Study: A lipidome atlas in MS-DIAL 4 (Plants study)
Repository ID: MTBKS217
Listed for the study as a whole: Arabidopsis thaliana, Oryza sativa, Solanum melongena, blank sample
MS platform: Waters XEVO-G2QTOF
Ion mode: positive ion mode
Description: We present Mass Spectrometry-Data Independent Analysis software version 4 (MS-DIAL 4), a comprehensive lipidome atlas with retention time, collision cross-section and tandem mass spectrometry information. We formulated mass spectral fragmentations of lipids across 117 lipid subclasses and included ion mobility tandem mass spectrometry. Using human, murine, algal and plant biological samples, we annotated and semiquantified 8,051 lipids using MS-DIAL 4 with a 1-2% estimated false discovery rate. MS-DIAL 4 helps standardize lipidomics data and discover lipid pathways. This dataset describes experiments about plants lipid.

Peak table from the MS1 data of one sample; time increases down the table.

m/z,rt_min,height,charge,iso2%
155.9776,2.00,4.0e2,-,-
149.0243,2.02,1.0e3,-,-
1049.5827,2.02,5.9e2,-,-
181.1291,2.02,4.6e2,-,-
693.4140,2.02,3.4e2,-,-
251.1852,2.02,3.1e2,-,-
279.1593,2.05,6.3e2,-,-
812.5067,2.06,2.5e3,-,-
799.4852,2.06,9.3e2,-,-
660.4218,2.06,6.0e2,-,-
715.4120,2.06,4.6e2,-,-
603.4378,2.06,3.8e2,-,-
798.4927,2.07,1.3e3,-,-
188.9550,2.07,1.1e3,-,-
718.4535,2.07,9.0e2,-,-
674.4353,2.07,9.0e2,-,-
698.4422,2.07,4.7e2,-,-
336.3254,2.07,1.3e3,-,-
647.4609,2.07,1.0e3,-,-
686.4403,2.07,9.2e2,-,-
114.0911,2.07,7.5e2,-,-
182.9836,2.07,5.1e2,-,-
794.4915,2.07,4.0e2,-,-
714.4963,2.07,2.9e2,-,-
1052.5736,2.07,2.8e2,-,-
583.4048,2.08,8.9e2,-,-
149.0273,2.08,5.0e2,-,-
255.2327,2.08,4.8e2,-,-
197.0052,2.08,4.3e2,-,-
1068.0704,2.08,4.1e2,-,-
851.4722,2.08,3.3e2,-,-
170.1292,2.08,1.4e3,-,-
1063.8359,2.08,1.0e3,-,-
175.1485,2.08,3.1e2,-,-
810.4987,2.08,4.6e2,-,-
182.9884,2.08,3.9e2,-,-
703.3987,2.08,3.8e2,-,-
700.4513,2.09,2.4e3,-,-
1064.5947,2.09,7.9e2,-,-
324.2904,2.09,7.6e2,-,-
228.1976,2.09,5.3e2,-,-
312.3641,2.09,8.8e2,-,-
603.4251,2.09,7.0e2,-,-
289.2751,2.09,5.9e2,-,-
279.1659,2.09,5.5e2,-,-
712.4512,2.09,3.2e2,-,-
234.0555,2.09,2.9e2,-,-
329.2673,2.10,1.3e3,1,-
770.4622,2.12,1.4e3,1,-
1044.8225,2.12,4.5e2,1,-
351.2432,2.12,4.5e2,-,-
599.4095,2.12,3.7e2,-,-
548.3806,2.12,3.3e2,-,-
329.2632,2.13,1.3e3,-,-
1064.0862,2.13,1.2e3,-,-
710.4475,2.13,1.1e3,-,-
1045.3240,2.13,1.0e3,-,-
715.3905,2.13,6.2e2,-,-
1131.7697,2.14,1.5e3,-,-
179.0684,2.14,8.0e2,-,-
829.4892,2.14,7.8e2,-,-
724.4545,2.14,4.9e2,-,-
1063.5920,2.14,4.2e2,-,-
1194.6459,2.15,1.8e3,-,-
624.4341,2.15,1.5e3,1,-
824.5458,2.15,1.1e3,-,-
1064.3294,2.15,7.7e2,-,-
771.5079,2.15,6.5e2,-,-
659.4258,2.15,4.8e2,-,-
513.3312,2.15,4.5e2,-,-
828.5035,2.15,4.4e2,-,-
900.5297,2.15,4.2e2,-,-
107.0707,2.15,2.9e2,-,-
352.3211,2.16,2.4e3,1,-
512.3359,2.16,2.1e3,-,-
631.2547,2.16,2.0e3,1,-
393.2796,2.16,1.4e3,1,-
658.4145,2.16,9.1e2,-,-
184.0744,2.16,9.1e2,-,-
633.4266,2.16,8.6e2,-,-
621.4508,2.16,3.9e2,-,-
829.5227,2.16,3.9e2,-,-
1048.8044,2.16,3.7e2,2,-
566.0687,2.16,3.3e2,-,-
391.2813,2.17,5.8e2,-,-
840.5416,2.17,5.5e2,-,-
1048.3246,2.17,3.7e2,-,-
1064.8340,2.17,3.6e2,-,-
658.2858,2.17,3.3e2,-,-
1418.4489,2.17,2.9e2,-,-
118.0868,2.18,6.1e2,-,-
798.5046,2.18,5.5e2,-,-
121.1230,2.18,3.3e2,-,-
658.4050,2.19,8.8e2,-,-
492.3229,2.19,8.7e2,1,-
475.2909,2.19,8.1e2,-,-
1049.0768,2.19,6.3e2,2,-
151.0972,2.19,4.4e2,-,-
504.3213,2.19,3.3e2,-,-
615.4011,2.19,3.0e2,-,-
234.0544,2.19,2.9e2,-,-
792.4763,2.20,3.3e2,-,-
712.4687,2.20,3.1e2,-,-
786.5060,2.21,8.5e2,-,-
797.5249,2.21,5.4e2,-,-
634.4141,2.21,4.7e2,-,-
353.2674,2.21,4.4e2,-,-
704.4869,2.21,1.6e3,-,-
581.3936,2.21,4.8e2,-,-
215.0226,2.21,4.5e2,-,-
281.2407,2.21,4.1e2,-,-
1068.3382,2.21,3.7e2,-,-
1045.0649,2.22,3.0e2,-,-
565.4047,2.24,4.3e2,-,-
883.7209,2.24,3.5e2,-,-
393.2428,2.25,1.4e3,-,-
650.4388,2.25,1.3e3,-,-
812.5111,2.25,6.5e2,1,-
628.4457,2.25,4.1e2,-,-
282.2796,2.25,3.4e2,-,-
255.2298,2.25,2.9e2,-,-
814.5199,2.26,2.7e3,-,-
629.4548,2.26,9.1e2,-,-
279.1585,2.26,7.1e2,-,-
690.5075,2.26,3.5e2,-,-
800.5073,2.29,2.3e3,-,-
715.5738,2.29,1.5e3,-,-
265.2474,2.29,1.4e3,-,-
662.4342,2.29,1.1e3,1,-
335.2183,2.29,9.0e2,-,-
409.2021,2.29,8.0e2,-,-
461.1760,2.29,6.8e2,-,-
615.4121,2.29,3.4e2,-,-
259.1886,2.29,3.2e2,-,-
794.4851,2.33,6.6e2,-,-
803.4907,2.33,3.9e2,-,-
616.4254,2.33,3.6e2,-,-
714.4707,2.33,3.2e2,-,-
572.4214,2.33,3.0e2,-,-
392.2856,2.33,2.8e2,-,-
149.9364,2.35,1.2e3,-,-
714.4963,2.35,3.8e2,-,-
155.9750,2.35,3.3e2,-,-
580.3978,2.35,2.6e3,1,10
702.4694,2.35,2.2e3,1,-
524.3721,2.35,2.2e3,-,-
629.4594,2.35,1.2e3,-,-
271.2708,2.35,1.2e3,-,-
630.4550,2.35,9.0e2,-,-
149.0198,2.35,7.3e2,-,-
616.4120,2.35,6.6e2,-,-
802.4913,2.37,1.4e3,-,-
715.4936,2.37,3.3e2,-,-
660.4165,2.38,2.1e3,-,-
147.9322,2.38,1.5e3,-,-
810.5219,2.38,6.9e2,-,-
272.2809,2.38,5.1e2,-,-
802.4608,2.38,5.0e2,-,-
726.4661,2.38,3.2e2,-,-
680.4847,2.40,2.7e3,1,-
296.2602,2.40,2.1e3,-,-
417.3362,2.40,1.4e3,-,-
190.9581,2.40,1.3e3,-,-
620.4374,2.40,1.3e3,-,-
385.1267,2.40,9.3e2,-,-
661.4337,2.40,6.9e2,-,-
1064.1020,2.40,5.2e2,-,-
251.1864,2.40,4.3e2,-,-
802.5226,2.40,4.1e2,-,-
228.1976,2.40,3.5e2,-,-
624.3996,2.42,7.7e2,-,-
659.4770,2.42,7.0e2,-,-
600.2666,2.42,5.5e2,-,-
149.0257,2.42,5.2e2,-,-
786.5021,2.42,5.0e2,-,-
798.5335,2.42,3.9e2,-,-
661.4817,2.43,4.1e2,-,-
354.3377,2.45,6.9e2,-,-
783.4641,2.46,1.6e3,-,-
761.4855,2.46,1.3e3,1,-
1059.8379,2.46,9.7e2,2,-
111.0932,2.46,7.1e2,-,-
801.4642,2.46,6.0e2,-,-
794.4940,2.48,1.1e3,-,-
795.4945,2.48,9.9e2,-,-
139.0428,2.48,5.0e2,-,-
272.2789,2.48,4.4e2,-,-
643.4656,2.48,3.9e2,-,-
1063.8471,2.48,3.6e2,-,-
812.5232,2.50,5.4e2,-,-
114.0910,2.50,4.8e2,-,-
1412.7917,2.50,4.1e2,-,-
1059.5902,2.50,4.1e2,-,-
1413.1039,2.50,3.9e2,-,-
617.4194,2.53,1.8e3,-,-
1060.0902,2.53,1.2e3,2,-
679.4714,2.53,9.1e2,-,-
247.2447,2.53,6.5e2,-,-
601.2678,2.53,6.3e2,-,-
583.3240,2.53,5.4e2,-,-
